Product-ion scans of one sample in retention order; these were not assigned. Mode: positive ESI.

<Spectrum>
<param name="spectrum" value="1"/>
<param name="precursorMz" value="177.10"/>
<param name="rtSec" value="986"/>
<mz>65.00 77.00 94.85 148.96 177.05</mz>
<h>18 100 33 28 15</h>
</Spectrum>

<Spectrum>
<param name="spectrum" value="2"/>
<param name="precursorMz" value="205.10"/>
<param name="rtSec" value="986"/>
<mz>65.00 148.95</mz>
<h>100 76</h>
</Spectrum>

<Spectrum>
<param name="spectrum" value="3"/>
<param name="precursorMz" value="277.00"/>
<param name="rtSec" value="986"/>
<mz>55.03 91.01 135.06 235.05 277.04 277.09</mz>
<h>2 9 7 5 100 20</h>
</Spectrum>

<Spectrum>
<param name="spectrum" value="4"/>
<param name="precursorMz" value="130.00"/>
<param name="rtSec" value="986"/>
<mz>56.01 56.02 84.00</mz>
<h>23 23 100</h>
</Spectrum>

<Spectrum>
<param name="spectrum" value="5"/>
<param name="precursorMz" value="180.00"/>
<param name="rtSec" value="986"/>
<mz>53.01 55.03 79.01 91.01 93.03 94.41 117.01 121.05 143.02 145.03 165.02 180.06</mz>
<h>22 11 64 18 73 29 16 100 9 27 19 30</h>
</Spectrum>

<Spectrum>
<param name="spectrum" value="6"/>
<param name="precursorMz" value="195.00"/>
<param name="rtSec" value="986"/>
<mz>51.00 65.01 77.00 91.01 92.99 95.00 120.97 148.99 165.00 166.99 166.99 195.02</mz>
<h>17 41 100 13 40 87 64 17 12 18 75 52</h>
</Spectrum>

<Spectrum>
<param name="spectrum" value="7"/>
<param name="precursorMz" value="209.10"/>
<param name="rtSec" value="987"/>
<mz>77.00 91.01 114.96</mz>
<h>61 67 100</h>
</Spectrum>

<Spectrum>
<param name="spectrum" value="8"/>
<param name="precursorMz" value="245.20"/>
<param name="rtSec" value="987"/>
<mz>55.03 65.00 67.02 79.02 81.03 81.03 91.01 93.02 95.04 103.01 107.04 119.03 121.05 131.03 133.04 135.05 161.06 175.07</mz>
<h>34 17 58 49 6 22 100 48 30 13 26 27 27 14 7 21 59 49</h>
</Spectrum>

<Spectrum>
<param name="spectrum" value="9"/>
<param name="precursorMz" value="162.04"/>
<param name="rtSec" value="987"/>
<mz>130.01 162.02 162.05</mz>
<h>60 44 100</h>
</Spectrum>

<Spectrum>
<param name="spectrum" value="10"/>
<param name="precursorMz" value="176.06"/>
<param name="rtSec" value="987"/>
<mz>55.91 176.07</mz>
<h>45 100</h>
</Spectrum>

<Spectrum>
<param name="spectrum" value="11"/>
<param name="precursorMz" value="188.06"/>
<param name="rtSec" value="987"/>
<mz>54.01 61.91 65.01 92.01 93.01 101.92 106.01 106.02 187.96</mz>
<h>9 5 20 23 100 6 6 13 25</h>
</Spectrum>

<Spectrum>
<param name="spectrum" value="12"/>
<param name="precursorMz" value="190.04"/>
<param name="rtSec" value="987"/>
<mz>93.01 148.96 189.97 190.08</mz>
<h>20 100 19 56</h>
</Spectrum>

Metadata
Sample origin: Homo sapiens
Mass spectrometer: ABI Sciex 5600 TripleTOF
Study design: Tryptophan metabolites were quantified in serum of trial participants after four weeks on a standardized isocaloric diet. Runs are serum samples plus a calibration standard series.
Treatment: standardized isocaloric diet
Method: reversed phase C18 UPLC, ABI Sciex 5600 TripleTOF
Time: 4 weeks on diet
Material: serum
Sample: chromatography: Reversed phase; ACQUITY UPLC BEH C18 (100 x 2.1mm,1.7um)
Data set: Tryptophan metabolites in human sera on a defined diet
